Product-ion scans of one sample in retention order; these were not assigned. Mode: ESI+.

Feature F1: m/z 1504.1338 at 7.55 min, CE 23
**w [≤ 5 %]** 762.586
**m [5–25 %]** 185.077; 786.600; 787.603
**s [25–60 %]** 760.585; 761.588
**vs [> 60 %]** 184.073

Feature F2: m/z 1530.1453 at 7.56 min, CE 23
**w [≤ 5 %]** 760.584; 761.586; 782.565
**m [5–25 %]** 787.604
**vs [> 60 %]** 184.073; 786.600

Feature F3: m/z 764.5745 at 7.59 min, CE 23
**w [≤ 5 %]** 85.101; 491.374; 575.505
**m [5–25 %]** 184.073; 185.077; 186.078; 482.385; 607.391; 663.454
**s [25–60 %]** 500.395
**vs [> 60 %]** 102.128

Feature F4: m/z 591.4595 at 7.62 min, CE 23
**m [5–25 %]** 591.530
**vs [> 60 %]** 591.459

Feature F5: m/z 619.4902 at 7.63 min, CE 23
**vs [> 60 %]** 619.489

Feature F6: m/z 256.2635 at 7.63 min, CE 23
**w [≤ 5 %]** 256.185
**vs [> 60 %]** 256.263

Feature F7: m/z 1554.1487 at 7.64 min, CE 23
**w [≤ 5 %]** 749.509; 750.512; 760.583; 782.566; 788.517; 790.535; 812.520
**m [5–25 %]** 787.605; 808.583; 809.585; 810.595
**vs [> 60 %]** 184.073; 786.600

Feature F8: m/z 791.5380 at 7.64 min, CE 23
**w [≤ 5 %]** 120.966; 185.077; 186.078; 628.538; 668.528; 747.492
**m [5–25 %]** 164.008; 184.073; 605.550; 649.515; 651.534
**s [25–60 %]** 650.519; 748.496
**vs [> 60 %]** 606.553; 791.537

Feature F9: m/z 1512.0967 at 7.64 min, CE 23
**w [≤ 5 %]** 766.538; 808.580
**m [5–25 %]** 184.073; 341.305; 604.536; 628.537; 767.538; 768.546; 786.600
**vs [> 60 %]** 603.534; 627.534

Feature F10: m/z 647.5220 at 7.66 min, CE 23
**vs [> 60 %]** 647.521

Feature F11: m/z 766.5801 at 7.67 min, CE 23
**m [5–25 %]** 103.131; 120.966; 483.387; 500.394; 502.403; 603.533; 608.393; 609.398; 664.455; 665.460; 707.499
**s [25–60 %]** 164.008; 184.073; 501.398
**vs [> 60 %]** 102.128; 625.516; 723.493

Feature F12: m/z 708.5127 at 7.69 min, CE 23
**w [≤ 5 %]** 495.265; 608.394; 664.457
**m [5–25 %]** 184.073; 551.328
**vs [> 60 %]** 607.391; 663.453

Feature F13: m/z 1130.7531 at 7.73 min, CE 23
**w [≤ 5 %]** 184.073; 724.525
**vs [> 60 %]** 1130.754

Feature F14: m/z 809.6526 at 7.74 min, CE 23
**w [≤ 5 %]** 86.096; 146.982; 625.516
**m [5–25 %]** 626.520; 750.512
**vs [> 60 %]** 184.073

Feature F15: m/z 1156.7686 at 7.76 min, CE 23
**w [≤ 5 %]** 994.719
**vs [> 60 %]** 1156.768

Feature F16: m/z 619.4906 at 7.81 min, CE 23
**vs [> 60 %]** 619.489

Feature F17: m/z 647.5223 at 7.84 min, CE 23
**vs [> 60 %]** 647.521

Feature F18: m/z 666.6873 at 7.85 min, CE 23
**w [≤ 5 %]** 310.310; 496.268; 555.340; 611.403; 643.586
**m [5–25 %]** 102.128; 281.295; 299.305; 309.326; 327.336; 497.272; 498.273; 552.333
**s [25–60 %]** 553.335; 554.337; 609.397
**vs [> 60 %]** 565.566; 610.400

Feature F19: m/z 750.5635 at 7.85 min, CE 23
**w [≤ 5 %]** 120.966; 145.998; 184.073; 186.078; 708.501
**m [5–25 %]** 164.008; 587.540; 607.390; 609.521; 663.453
**s [25–60 %]** 707.498
**vs [> 60 %]** 88.112

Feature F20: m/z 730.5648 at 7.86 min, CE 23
**w [≤ 5 %]** 83.086; 102.128; 365.305; 367.311; 473.362; 474.363; 712.555
**m [5–25 %]** 366.308; 390.277; 392.283
**s [25–60 %]** 184.073; 339.289; 341.296; 391.280; 589.554
**vs [> 60 %]** 340.293

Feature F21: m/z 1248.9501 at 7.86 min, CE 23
**w [≤ 5 %]** 172.938; 180.171; 184.074; 264.039; 461.725; 474.053; 678.465; 878.795
**m [5–25 %]** 551.329; 664.457
**s [25–60 %]** 607.391
**vs [> 60 %]** 663.453

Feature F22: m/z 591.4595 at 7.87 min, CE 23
**vs [> 60 %]** 591.459

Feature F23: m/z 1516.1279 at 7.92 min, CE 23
**w [≤ 5 %]** 164.008; 725.510; 726.511; 788.619
**m [5–25 %]** 184.073; 341.305; 606.553; 630.554; 768.550; 769.554; 770.558
**vs [> 60 %]** 605.550; 629.550

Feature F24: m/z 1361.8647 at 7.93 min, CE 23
**w [≤ 5 %]** 996.734
**vs [> 60 %]** 1361.864

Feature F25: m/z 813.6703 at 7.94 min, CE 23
**m [5–25 %]** 185.077
**vs [> 60 %]** 184.073

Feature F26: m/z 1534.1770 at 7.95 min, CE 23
**w [≤ 5 %]** 605.550; 746.604; 768.550; 790.531; 810.597
**m [5–25 %]** 789.619
**vs [> 60 %]** 184.073; 788.616

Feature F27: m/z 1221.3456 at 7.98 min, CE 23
**m [5–25 %]** 221.085; 281.052; 285.009; 299.062; 300.063; 341.018; 360.029; 372.102; 373.102; 430.089; 431.087; 810.599
**s [25–60 %]** 356.070; 357.068; 359.028; 371.101; 429.089
**vs [> 60 %]** 355.070

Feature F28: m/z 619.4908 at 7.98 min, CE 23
**vs [> 60 %]** 619.488

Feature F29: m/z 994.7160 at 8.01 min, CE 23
**w [≤ 5 %]** 810.599
**vs [> 60 %]** 994.716

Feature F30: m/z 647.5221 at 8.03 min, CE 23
**vs [> 60 %]** 647.521

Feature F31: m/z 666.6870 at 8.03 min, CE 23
**w [≤ 5 %]** 282.278; 496.269; 611.401
**m [5–25 %]** 102.128; 281.294; 299.306; 309.326; 327.336; 497.272; 498.275; 552.331; 609.397; 643.587; 648.628
**s [25–60 %]** 553.335
**vs [> 60 %]** 554.337; 565.566; 610.400

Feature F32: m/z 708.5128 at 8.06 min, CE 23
**w [≤ 5 %]** 184.073; 495.265; 608.393; 664.455
**m [5–25 %]** 551.328
**vs [> 60 %]** 607.391; 663.453

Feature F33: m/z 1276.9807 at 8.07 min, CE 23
**w [≤ 5 %]** 202.066; 613.867; 751.525; 811.600; 1175.902
**m [5–25 %]** 551.329; 664.458; 810.599
**s [25–60 %]** 607.391
**vs [> 60 %]** 663.453

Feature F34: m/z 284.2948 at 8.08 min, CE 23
**w [≤ 5 %]** 252.116
**vs [> 60 %]** 284.295

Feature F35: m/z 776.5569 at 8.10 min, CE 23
**w [≤ 5 %]** 120.966; 145.998; 185.077; 385.273; 477.356; 493.268; 591.534; 653.547; 734.517
**m [5–25 %]** 164.008; 613.553; 635.535
**vs [> 60 %]** 184.073; 733.513; 776.551

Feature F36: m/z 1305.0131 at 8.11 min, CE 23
**w [≤ 5 %]** 437.062
**m [5–25 %]** 259.172; 513.717; 551.324; 552.331; 606.287; 619.488; 643.521; 685.436; 686.436; 810.598; 836.617; 900.717
**s [25–60 %]** 607.392; 608.393
**vs [> 60 %]** 663.453; 664.457

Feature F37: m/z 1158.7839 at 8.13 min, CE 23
**w [≤ 5 %]** 996.729
**vs [> 60 %]** 1158.784

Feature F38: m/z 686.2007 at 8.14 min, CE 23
**m [5–25 %]** 221.084; 239.095; 299.062; 356.071; 360.029; 381.355; 391.306; 644.591; 686.199
**s [25–60 %]** 88.112; 355.070; 357.068; 359.028; 361.026; 429.089; 430.089; 643.587
**vs [> 60 %]** 431.087

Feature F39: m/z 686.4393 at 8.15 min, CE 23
**w [≤ 5 %]** 88.112; 221.084; 239.095; 341.018; 343.015; 356.071; 359.028; 360.028; 432.086; 643.588; 644.591
**m [5–25 %]** 355.070; 357.068; 361.027; 429.089; 430.089; 431.087
**vs [> 60 %]** 686.439

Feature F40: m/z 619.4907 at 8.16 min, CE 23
**vs [> 60 %]** 619.489

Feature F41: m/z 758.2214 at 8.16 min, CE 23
**w [≤ 5 %]** 221.085; 225.043; 227.128; 483.367; 552.505; 617.573; 722.601
**m [5–25 %]** 239.095; 281.051; 355.070; 359.028; 415.037; 429.088; 484.371; 503.107; 616.574
**s [25–60 %]** 299.062
**vs [> 60 %]** 184.073

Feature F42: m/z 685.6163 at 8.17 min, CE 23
**m [5–25 %]** 89.115; 221.084; 225.043; 239.095; 300.061; 357.068; 361.025; 381.355; 667.642
**s [25–60 %]** 88.112; 355.070; 356.070; 359.028; 360.028; 431.087; 643.586
**vs [> 60 %]** 429.089; 430.089

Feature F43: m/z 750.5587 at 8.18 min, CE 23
**m [5–25 %]** 607.391; 663.453
**vs [> 60 %]** 88.112

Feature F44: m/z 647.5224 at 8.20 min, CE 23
**vs [> 60 %]** 647.521

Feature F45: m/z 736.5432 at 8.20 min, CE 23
**w [≤ 5 %]** 102.128; 311.844; 363.820; 380.360; 396.286; 400.678; 608.395
**m [5–25 %]** 184.073; 551.328; 664.456
**vs [> 60 %]** 607.391; 663.454

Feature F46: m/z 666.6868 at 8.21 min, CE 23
**w [≤ 5 %]** 282.279; 391.306; 496.269; 643.586
**m [5–25 %]** 281.295; 299.305; 309.326; 327.337; 497.272; 498.276; 552.331; 611.402
**s [25–60 %]** 102.128; 553.335; 554.338; 609.398
**vs [> 60 %]** 565.566; 610.400

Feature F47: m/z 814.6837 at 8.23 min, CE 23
**w [≤ 5 %]** 185.077
**vs [> 60 %]** 184.073

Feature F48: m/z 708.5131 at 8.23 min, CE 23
**w [≤ 5 %]** 608.395; 664.458
**m [5–25 %]** 551.328
**vs [> 60 %]** 607.391; 663.453

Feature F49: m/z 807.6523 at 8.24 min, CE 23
**w [≤ 5 %]** 184.073; 227.128; 228.132; 417.335; 489.356; 490.361; 491.373; 507.366; 508.371; 509.384; 510.386; 601.519; 602.523; 603.535; 625.513; 772.616; 773.628
**vs [> 60 %]** 807.652

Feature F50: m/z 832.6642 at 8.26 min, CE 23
**w [≤ 5 %]** 355.070
**vs [> 60 %]** 832.663

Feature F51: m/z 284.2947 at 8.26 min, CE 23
**vs [> 60 %]** 284.295

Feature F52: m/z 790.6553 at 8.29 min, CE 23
**w [≤ 5 %]** 492.374; 606.554; 747.533
**m [5–25 %]** 185.077; 186.077
**s [25–60 %]** 491.372; 493.388; 601.518
**vs [> 60 %]** 184.073; 605.549

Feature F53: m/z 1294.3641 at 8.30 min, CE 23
**m [5–25 %]** 221.084; 223.064; 281.052; 285.010; 299.061; 341.018; 360.027; 372.101; 416.037; 430.088; 445.121; 776.593; 835.664
**s [25–60 %]** 356.070; 359.028; 371.101; 429.088
**vs [> 60 %]** 355.070

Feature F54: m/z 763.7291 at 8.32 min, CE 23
**m [5–25 %]** 169.134; 185.077; 186.078; 475.377; 493.389; 507.375; 551.504; 577.518; 578.522; 644.596; 663.455; 731.618
**s [25–60 %]** 102.128; 467.373; 491.373; 575.503
**vs [> 60 %]** 184.073; 380.352

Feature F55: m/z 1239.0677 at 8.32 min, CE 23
**m [5–25 %]** 620.499; 642.514; 647.520; 809.651; 833.657
**s [25–60 %]** 184.073; 397.331; 481.425; 652.599; 776.590; 777.593; 832.658; 833.160; 836.669
**vs [> 60 %]** 425.363; 453.393; 619.490; 835.664

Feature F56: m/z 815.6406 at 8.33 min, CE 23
**w [≤ 5 %]** 815.630
**m [5–25 %]** 185.077; 186.078
**vs [> 60 %]** 184.073

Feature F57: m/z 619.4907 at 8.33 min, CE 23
**vs [> 60 %]** 619.489

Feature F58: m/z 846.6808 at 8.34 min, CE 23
**m [5–25 %]** 164.009; 184.073; 198.149; 227.127; 529.387; 545.383; 548.402; 662.617; 705.581; 787.561; 803.555; 811.644
**s [25–60 %]** 267.159; 549.413; 601.518; 603.534
**vs [> 60 %]** 547.399; 661.612

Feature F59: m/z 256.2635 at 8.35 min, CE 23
**w [≤ 5 %]** 256.185
**vs [> 60 %]** 256.263

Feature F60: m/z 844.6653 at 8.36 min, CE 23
**w [≤ 5 %]** 102.128; 227.127; 473.363; 549.416; 600.508; 660.598; 785.544
**m [5–25 %]** 184.073; 337.273; 529.388; 601.518; 809.629; 844.673
**s [25–60 %]** 267.159; 545.383; 599.503
**vs [> 60 %]** 547.398; 659.596

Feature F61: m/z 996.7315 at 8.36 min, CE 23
**vs [> 60 %]** 996.732

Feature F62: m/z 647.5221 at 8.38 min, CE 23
**vs [> 60 %]** 647.521

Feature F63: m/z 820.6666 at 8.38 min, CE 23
**m [5–25 %]** 164.009; 198.149; 227.128; 313.273; 491.372; 529.387; 679.563; 761.547; 777.542
**s [25–60 %]** 184.073; 267.159; 521.383; 523.399; 577.518; 785.630; 820.659
**vs [> 60 %]** 547.399; 575.503

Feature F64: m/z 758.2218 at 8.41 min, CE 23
**m [5–25 %]** 221.085; 227.128; 239.095; 359.029; 366.308; 415.037; 483.368; 484.371; 552.507; 617.587; 722.599
**s [25–60 %]** 281.051; 355.070; 429.089; 758.222
**vs [> 60 %]** 184.073; 299.062; 503.107

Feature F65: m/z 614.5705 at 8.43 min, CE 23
**w [≤ 5 %]** 81.070; 81.910; 109.042; 127.112; 153.894; 261.833; 426.366; 454.397; 479.702
**m [5–25 %]** 341.269; 481.425
**s [25–60 %]** 369.299; 397.331
**vs [> 60 %]** 425.362; 453.393

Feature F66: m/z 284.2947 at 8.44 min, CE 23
**vs [> 60 %]** 284.295

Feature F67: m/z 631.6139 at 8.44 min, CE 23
**w [≤ 5 %]** 69.974; 81.070; 82.077; 97.101; 121.101; 149.132; 282.259; 339.344; 614.087
**m [5–25 %]** 247.242; 265.252; 294.279; 321.315; 614.589
**s [25–60 %]** 350.342
**vs [> 60 %]** 282.279; 338.341; 631.618

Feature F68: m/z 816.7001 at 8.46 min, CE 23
**m [5–25 %]** 185.077
**vs [> 60 %]** 184.073

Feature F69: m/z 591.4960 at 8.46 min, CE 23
**w [≤ 5 %]** 335.256
**vs [> 60 %]** 591.498

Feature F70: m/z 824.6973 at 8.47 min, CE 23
**w [≤ 5 %]** 507.408; 603.535; 626.622; 684.605; 757.639; 764.592; 781.567
**m [5–25 %]** 102.128; 264.269; 493.390; 641.605; 644.634; 683.596; 806.689
**s [25–60 %]** 765.597
**vs [> 60 %]** 184.073

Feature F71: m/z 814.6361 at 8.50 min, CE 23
**m [5–25 %]** 185.077
**vs [> 60 %]** 184.073

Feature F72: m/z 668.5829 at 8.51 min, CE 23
**w [≤ 5 %]** 632.633
**m [5–25 %]** 153.003; 171.014; 243.195; 389.292; 390.291; 391.305; 407.300; 479.408; 535.473; 626.577; 643.589; 668.578
**s [25–60 %]** 392.308; 650.645
**vs [> 60 %]** 369.300; 507.440; 644.590

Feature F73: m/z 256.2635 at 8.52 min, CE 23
**w [≤ 5 %]** 256.186
**vs [> 60 %]** 256.263

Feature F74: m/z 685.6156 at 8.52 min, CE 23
**m [5–25 %]** 221.084; 225.042; 239.095; 299.061; 341.017; 357.068; 360.028; 381.356; 391.306; 625.577; 667.641
**s [25–60 %]** 355.069; 356.070; 359.029; 431.087
**vs [> 60 %]** 429.089; 430.089; 643.587

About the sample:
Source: Homo sapiens
MS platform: Thermo Orbitrap Exploris 240
Study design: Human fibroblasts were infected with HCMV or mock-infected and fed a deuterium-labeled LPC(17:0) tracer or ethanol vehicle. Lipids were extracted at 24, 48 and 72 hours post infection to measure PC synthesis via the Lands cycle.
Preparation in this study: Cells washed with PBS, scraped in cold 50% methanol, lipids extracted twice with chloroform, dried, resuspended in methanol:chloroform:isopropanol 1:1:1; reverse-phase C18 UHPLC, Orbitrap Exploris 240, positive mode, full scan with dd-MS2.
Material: cultured fibroblast cells
Treatment: HCMV infection (TB40/E-GFP)
Time: 72 hours post infection
Strain: HFF-hTERT fibroblasts
Study: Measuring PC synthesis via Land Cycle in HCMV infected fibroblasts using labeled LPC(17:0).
